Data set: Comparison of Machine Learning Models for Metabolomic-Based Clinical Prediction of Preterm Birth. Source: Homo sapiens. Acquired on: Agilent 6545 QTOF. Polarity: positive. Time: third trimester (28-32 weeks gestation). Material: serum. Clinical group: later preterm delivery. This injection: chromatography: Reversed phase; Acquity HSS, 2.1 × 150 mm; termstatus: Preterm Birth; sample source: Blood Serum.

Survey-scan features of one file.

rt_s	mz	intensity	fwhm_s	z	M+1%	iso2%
203	189.123	6.2e2	4	-	-	-
204	293.146	2.4e3	6	-	-	-
204	178.084	1.4e3	11	-	-	-
204	299.159	8.3e2	3	-	-	-
204	120.081	7.8e2	5	-	-	-
204	223.108	3.0e3	3	-	-	-
204	233.090	7.6e2	3	-	-	-
204	256.175	5.4e2	4	-	-	-
204	239.148	2.2e3	4	-	-	-
204	323.100	9.4e2	3	-	-	-
205	201.109	1.6e3	6	-	-	-
205	139.052	1.5e3	3	-	-	-
205	294.148	5.0e2	5	-	-	-
205	167.001	1.7e3	4	-	-	-
205	73.065	1.1e3	3	-	-	-
205	107.542	7.8e2	4	-	-	-
205	219.054	2.5e3	4	1	13	-
205	173.019	1.6e3	4	-	-	-
205	87.028	1.2e3	3	-	-	-
205	223.144	7.9e2	3	-	-	-
205	89.060	7.7e2	4	-	-	-
205	104.518	5.5e2	5	-	-	-
205	117.091	5.2e2	3	-	-	-
206	166.085	2.6e3	5	-	-	-
206	181.073	1.7e3	3	-	-	-
206	111.044	1.7e3	4	-	-	-
206	133.052	8.2e2	4	-	-	-
206	145.018	6.5e2	3	-	-	-
206	126.091	5.0e2	4	-	-	-
206	569.291	1.6e3	3	1	24	-
206	285.149	6.0e2	5	-	-	-
206	144.102	1.0e3	5	-	-	-
207	117.103	1.8e3	4	-	-	-
207	241.154	4.9e2	2	-	-	-
207	257.099	1.7e3	7	-	-	-
207	271.078	5.9e2	10	-	-	-
207	478.251	2.0e3	3	1	26	-
207	200.128	1.4e3	3	-	-	-
207	195.063	1.1e3	4	-	-	-
207	160.076	6.1e2	4	-	-	-
207	462.219	4.5e2	10	-	-	-
208	170.060	3.1e3	3	-	-	-
208	275.110	2.4e3	3	-	-	-
208	130.065	1.5e3	4	-	-	-
208	143.072	1.4e3	3	-	-	-
208	379.183	9.2e2	3	-	-	-
208	221.170	7.7e2	4	-	-	-
208	239.142	7.0e2	3	-	-	-
208	289.049	6.7e2	4	-	-	-
208	548.378	6.6e2	9	-	-	-
208	117.058	6.4e2	3	-	-	-
208	115.054	4.6e2	3	-	-	-
208	335.090	4.6e2	4	-	-	-
208	390.199	2.8e3	3	1	18	-
208	249.061	1.3e3	4	-	-	-
208	142.065	9.9e2	3	-	-	-
208	247.115	9.7e2	9	-	-	-
208	409.188	9.7e2	3	-	-	-
208	302.147	8.4e2	3	-	-	-
208	446.241	7.7e2	2	-	-	-
208	306.038	5.5e2	5	-	-	-
208	122.025	4.7e2	3	-	-	-
208	142.539	4.5e2	3	-	-	-
208	492.230	4.4e2	2	-	-	-
208	229.104	2.8e3	6	-	-	-
208	394.232	2.1e3	11	-	-	-
208	431.225	2.1e3	2	-	-	-
208	349.146	9.5e2	4	-	-	-
209	301.125	1.5e3	4	-	-	-
209	515.282	1.1e3	3	-	-	-
209	271.115	1.4e3	5	-	-	-
209	238.107	5.8e2	9	-	-	-
209	200.090	1.4e3	4	-	-	-
209	464.235	7.0e2	8	-	-	-
209	208.101	6.5e2	3	-	-	-
209	184.102	5.5e2	6	-	-	-
210	114.092	1.1e3	3	-	-	-
210	237.110	6.1e2	5	-	-	-
210	395.236	5.3e2	12	-	-	-
210	269.099	3.2e3	4	1	11	-
210	172.052	1.1e3	3	-	-	-
210	346.178	6.9e2	7	-	-	-
210	255.131	4.6e2	3	-	-	-
211	185.115	7.4e2	4	-	-	-
211	321.150	6.4e2	8	-	-	-
211	299.112	5.2e2	8	-	-	-
211	554.291	5.1e2	4	-	-	-
211	279.170	5.0e2	4	-	-	-
211	300.131	1.4e3	3	-	-	-
211	233.063	1.3e3	3	-	-	-
211	236.127	1.1e3	4	-	-	-
211	240.122	9.9e2	5	-	-	-
212	213.073	1.5e3	5	-	-	-
212	115.076	1.0e3	4	-	-	-
212	259.115	9.1e2	12	-	-	-
212	177.051	7.8e2	4	-	-	-
212	199.157	7.1e2	3	-	-	-
212	315.140	6.4e2	10	-	-	-
212	284.160	5.7e2	3	-	-	-
212	237.159	1.2e3	4	-	-	-
212	189.124	1.0e3	3	-	-	-
212	173.107	7.9e2	3	-	-	-
212	168.064	5.2e2	6	-	-	-
212	102.092	6.0e2	4	-	-	-
213	445.241	3.1e3	4	1	22	-
213	253.154	5.7e2	5	-	-	-
213	388.183	5.0e2	4	-	-	-
213	418.225	1.8e3	11	-	-	-
213	167.068	5.3e2	7	-	-	-
213	506.246	2.9e3	3	1	26	-
213	404.214	2.8e3	6	1	20	-
213	337.172	1.1e3	4	-	-	-
213	556.308	5.9e2	4	-	-	-
214	261.064	1.7e3	3	-	-	-
214	210.044	1.0e3	4	-	-	-
214	291.132	6.3e2	5	-	-	-
214	215.022	5.7e2	4	-	-	-
214	305.096	3.0e3	3	1	11	-
214	327.078	2.4e3	2	-	-	-
214	261.143	2.4e3	3	-	-	-
214	150.044	2.0e3	3	-	-	-
214	96.521	1.1e3	4	-	-	-
214	299.080	1.0e3	2	-	-	-
214	617.313	1.0e3	6	1	33	-
214	106.028	5.6e2	3	-	-	-
214	91.505	5.2e2	177	-	-	-
214	113.060	3.0e3	4	-	-	-
214	131.036	2.0e3	4	-	-	-
214	448.240	1.6e3	4	-	-	-
214	226.016	1.0e3	4	-	-	-
214	171.063	8.6e2	4	-	-	-
214	97.991	5.9e2	4	-	-	-
214	193.046	5.9e2	4	-	-	-
214	240.159	5.7e2	3	-	-	-
214	85.013	4.8e2	3	-	-	-
214	95.050	4.7e2	4	-	-	-
215	289.125	2.1e3	6	-	-	-
215	263.137	1.9e3	3	-	-	-
215	545.292	1.9e3	5	1	28	-
215	56.050	7.5e2	3	-	-	-
215	187.095	4.8e2	7	-	-	-
215	410.227	1.5e3	6	1	21	-
215	195.149	6.6e2	3	-	-	-
215	222.081	4.7e2	8	-	-	-
215	103.590	1.5e3	4	-	-	-
215	345.151	8.2e2	6	-	-	-
215	200.128	7.3e2	4	-	-	-
215	148.112	7.2e2	3	-	-	-
215	165.139	6.2e2	3	-	-	-
215	320.165	5.3e2	9	-	-	-
216	239.089	1.2e3	7	-	-	-
216	275.136	8.5e2	9	-	-	-
216	126.593	5.4e2	2	-	-	-
216	182.081	2.1e3	4	-	-	-
216	543.283	1.3e3	6	-	-	-
216	211.058	5.5e2	4	-	-	-
216	109.041	4.9e2	6	-	-	-
216	159.065	1.2e3	3	-	-	-
216	154.085	1.0e3	3	-	-	-
216	263.080	8.6e2	5	-	-	-
216	132.102	8.4e2	4	-	-	-
216	158.118	7.2e2	3	-	-	-
217	303.141	1.7e3	4	-	-	-
217	212.091	4.4e2	17	-	-	-
217	208.095	1.7e3	3	-	-	-
217	168.100	1.0e3	4	-	-	-
217	115.037	4.4e2	21	-	-	-
218	316.210	4.7e2	3	-	-	-
218	189.124	1.3e3	3	-	-	-
218	437.224	5.1e2	3	-	-	-
219	204.061	4.6e2	3	-	-	-
220	117.549	3.0e3	4	-	-	-
220	245.099	2.5e3	4	-	-	-
220	413.214	1.3e3	6	-	-	-
220	76.523	8.9e2	4	-	-	-
220	106.042	7.3e2	4	-	-	-
220	97.538	6.4e2	4	-	-	-
220	90.976	5.4e2	21	-	-	-
220	133.065	1.1e3	3	-	-	-
220	153.579	1.0e3	2	-	-	-
220	96.081	1.0e3	4	-	-	-
220	311.127	9.4e2	3	-	-	-
220	122.546	7.5e2	4	-	-	-
220	124.007	5.8e2	4	-	-	-
220	125.536	9.1e2	3	-	-	-
220	208.133	6.9e2	5	-	-	-
220	214.016	5.5e2	3	-	-	-
221	171.100	1.1e3	4	-	-	-
221	256.154	4.7e2	3	-	-	-
221	234.110	5.0e2	5	-	-	-
221	185.105	4.8e2	5	-	-	-
221	158.096	1.3e3	5	-	-	-
222	255.170	2.4e3	3	1	14	-
222	184.097	1.4e3	3	-	-	-
222	344.157	1.1e3	3	-	-	-
222	238.105	6.7e2	4	-	-	-
223	195.099	2.6e3	8	-	-	-
223	161.064	6.3e2	4	-	-	-
223	137.560	5.4e2	3	-	-	-
223	259.115	2.8e3	4	1	14	-
223	213.109	2.0e3	5	-	-	-
223	573.312	9.6e2	5	-	-	-
223	283.173	6.9e2	4	-	-	-
223	242.033	6.3e2	3	-	-	-
223	255.086	5.0e2	8	-	-	-
223	300.200	4.6e2	3	-	-	-
223	225.043	2.4e3	3	-	-	-
223	110.536	1.2e3	4	-	-	-
223	102.033	1.1e3	3	-	-	-
223	136.047	9.9e2	4	-	-	-
223	120.081	4.4e2	6	-	-	-
224	131.050	2.6e3	3	-	-	-
224	287.662	2.0e3	5	-	-	-
224	142.054	1.0e3	2	-	-	-
224	180.578	8.1e2	2	-	-	-
224	160.065	6.7e2	2	-	-	-
224	99.080	5.4e2	3	-	-	-
224	293.190	5.1e2	5	-	-	-
224	163.073	2.6e3	4	-	-	-
224	81.018	2.0e3	4	-	-	-
224	130.030	8.2e2	4	-	-	-
224	127.041	6.2e2	5	-	-	-
224	114.056	5.3e2	4	-	-	-
224	122.045	2.4e3	4	-	-	-
224	240.120	1.2e3	4	-	-	-
224	200.090	1.1e3	3	-	-	-
224	291.131	4.6e2	3	-	-	-
225	151.083	5.3e2	5	-	-	-
225	168.101	4.7e2	5	-	-	-
225	252.134	9.8e2	3	-	-	-
225	653.362	9.6e2	5	1	44	-
226	159.113	9.0e2	4	-	-	-
226	352.221	5.9e2	4	-	-	-
226	129.102	1.7e3	3	-	-	-
226	207.063	1.5e3	8	-	-	-
226	239.138	5.2e2	6	-	-	-
226	330.178	1.9e3	3	1	16	-
227	180.100	2.9e3	4	-	-	-
227	319.135	2.3e3	3	-	-	-
227	140.107	1.7e3	4	-	-	-
227	122.054	7.0e2	8	-	-	-
227	343.030	2.3e3	3	-	-	-
227	359.166	1.0e3	4	-	-	-
227	446.226	5.7e2	15	-	-	-
227	187.095	5.2e2	11	-	-	-
227	155.107	4.9e2	3	-	-	-
227	190.084	9.0e2	4	-	-	-
227	249.070	4.9e2	6	-	-	-
228	388.183	7.3e2	4	-	-	-
228	267.119	1.2e3	6	-	-	-
228	167.013	4.7e2	29	-	-	-
229	171.113	3.0e3	4	-	-	-
229	144.102	1.6e3	4	-	-	-
229	432.209	6.8e2	3	-	-	-
229	410.227	5.1e2	3	-	-	-
229	271.115	1.8e3	11	-	-	-
229	125.107	1.4e3	3	-	-	-
229	156.102	4.8e2	9	-	-	-
229	178.084	2.7e3	3	-	-	-
229	102.092	1.6e3	3	-	-	-
229	448.240	1.2e3	8	-	-	-
229	142.976	1.1e3	127	-	-	-
229	295.129	7.6e2	3	-	-	-
229	315.147	7.1e2	4	-	-	-
229	484.259	6.8e2	15	-	-	-
229	255.655	4.5e2	2	-	-	-
230	473.920	1.0e3	4	3	75	-
230	431.233	1.3e3	10	1	24	-
230	283.115	7.5e2	23	-	-	-
230	169.085	5.2e2	11	-	-	-
230	160.169	9.5e2	4	-	-	-
230	291.131	6.0e2	4	-	-	-
230	139.076	5.7e2	6	-	-	-
230	520.260	4.6e2	5	-	-	-
231	243.083	2.0e3	5	-	-	-
231	379.202	9.1e2	5	2	37	-
231	111.081	6.1e2	6	-	-	-
231	290.158	5.0e2	4	-	-	-
231	97.065	4.6e2	6	-	-	-
231	269.126	2.2e3	3	-	-	-
231	188.070	1.5e3	3	-	-	-
231	294.132	1.4e3	3	-	-	-
231	334.689	1.2e3	3	2	34	-
231	246.170	1.1e3	4	-	-	-
231	245.135	7.4e2	4	-	-	-
231	501.266	6.9e2	16	-	-	-
231	361.173	5.5e2	3	-	-	-
231	281.133	5.1e2	6	-	-	-
231	225.073	2.7e3	12	1	12	-
231	307.128	1.4e3	8	-	-	-
232	270.131	1.2e3	4	-	-	-
232	546.296	9.6e2	7	-	-	-
232	152.069	5.1e2	3	-	-	-
232	483.256	2.4e3	15	-	-	-
232	285.130	1.8e3	5	-	-	-
232	505.300	1.6e3	11	-	-	-
232	168.019	7.4e2	4	-	-	-
232	185.115	2.2e3	3	-	-	-
232	215.089	1.8e3	4	-	-	-
232	556.308	8.6e2	9	-	-	-
232	524.282	6.5e2	3	-	-	-
233	195.099	2.7e3	4	-	-	-
233	202.180	7.2e2	4	-	-	-
233	138.091	8.2e2	3	-	-	-
234	193.047	2.9e3	4	-	-	-
234	196.095	2.6e3	3	-	-	-
234	171.065	9.2e2	4	-	-	-
234	506.304	4.5e2	14	-	-	-
234	191.044	7.9e2	3	-	-	-
234	308.110	6.7e2	4	-	-	-
234	257.135	6.3e2	8	-	-	-
234	529.293	1.0e3	17	-	-	-
235	233.126	2.1e3	3	-	-	-
235	199.058	1.4e3	3	-	-	-
235	158.096	5.8e2	8	-	-	-
235	243.120	2.3e3	8	-	-	-
235	330.178	1.6e3	3	-	-	-
235	179.128	1.2e3	3	-	-	-
235	258.206	6.7e2	3	-	-	-
235	240.159	5.9e2	3	-	-	-
235	101.950	1.4e3	149	-	-	-
235	359.166	1.2e3	7	-	-	-
235	295.131	5.5e2	4	-	-	-
235	191.030	5.5e2	3	-	-	-
236	144.102	2.4e3	3	-	-	-
236	208.095	1.3e3	3	-	-	-
236	125.107	1.2e3	3	-	-	-
236	88.039	6.6e2	4	-	-	-
236	147.040	1.0e3	4	-	-	-
236	190.084	6.5e2	4	-	-	-
236	393.245	5.2e2	3	-	-	-
236	125.060	2.3e3	3	-	-	-
236	195.062	1.6e3	5	-	-	-
236	289.125	1.1e3	4	-	-	-
236	445.231	6.5e2	5	-	-	-
236	125.541	5.6e2	6	-	-	-
236	241.067	4.7e2	3	-	-	-
237	239.126	2.5e3	4	-	-	-
237	265.154	2.1e3	3	1	17	-
237	176.068	1.2e3	4	-	-	-
237	303.131	1.2e3	4	-	-	-
237	194.117	8.8e2	4	-	-	-
237	521.295	7.6e2	10	-	-	-
237	225.159	5.7e2	4	-	-	-
237	101.020	9.3e2	3	-	-	-
237	160.133	7.0e2	3	-	-	-
237	398.204	4.7e2	7	-	-	-
237	170.081	8.0e2	4	-	-	-
237	344.227	5.6e2	3	-	-	-
238	192.063	2.5e3	4	-	-	-
238	263.073	1.1e3	3	-	-	-
238	163.039	1.1e3	3	-	-	-
238	255.169	8.0e2	3	-	-	-
238	247.078	6.7e2	3	-	-	-
238	124.076	6.7e2	4	-	-	-
238	345.177	5.5e2	4	-	-	-
238	471.256	5.4e2	18	-	-	-
238	320.125	5.0e2	4	-	-	-
238	404.214	3.0e3	7	1	20	-
238	478.251	1.1e3	7	-	-	-
238	589.319	1.9e3	19	1	30	-
238	183.101	1.7e3	8	-	-	-
238	257.099	1.3e3	8	-	-	-
239	269.128	1.1e3	4	-	-	-
239	499.251	8.5e2	3	-	-	-
239	144.081	2.7e3	3	1	16	-
239	654.346	1.3e3	6	1	38	-
239	211.058	1.1e3	4	-	-	-
239	543.278	9.5e2	16	1	29	-
239	183.063	6.4e2	4	-	-	-
239	280.124	5.0e2	9	-	-	-
239	189.014	1.2e3	3	-	-	-
239	360.193	7.5e2	4	-	-	-
239	187.096	4.5e2	8	-	-	-
240	388.219	1.9e3	4	1	23	-
240	559.308	1.7e3	15	-	-	-
240	151.073	1.6e3	3	-	-	-
240	764.429	1.1e3	6	-	-	-
240	427.230	6.0e2	7	-	-	-
240	175.034	3.2e3	6	-	-	-
240	147.031	1.1e3	45	-	-	-
240	226.106	6.3e2	6	-	-	-
240	97.065	6.2e2	6	-	-	-
241	386.204	1.6e3	15	1	28	-
241	728.382	9.4e2	7	1	38	-
241	305.147	7.5e2	3	-	-	-
241	413.214	6.7e2	5	-	-	-
241	363.161	1.2e3	3	-	-	-
241	158.118	1.2e3	7	-	-	-
241	444.245	6.4e2	15	-	-	-
241	350.173	6.2e2	3	-	-	-
241	290.158	5.6e2	8	-	-	-
241	265.104	5.1e2	9	-	-	-
241	255.120	1.8e3	12	-	-	-
241	198.110	1.5e3	7	-	-	-
241	557.293	6.7e2	18	-	-	-
242	700.387	1.9e3	24	1	42	-
242	239.089	2.0e3	4	-	-	-
242	307.162	5.8e2	5	-	-	-
243	196.058	1.6e3	3	-	-	-
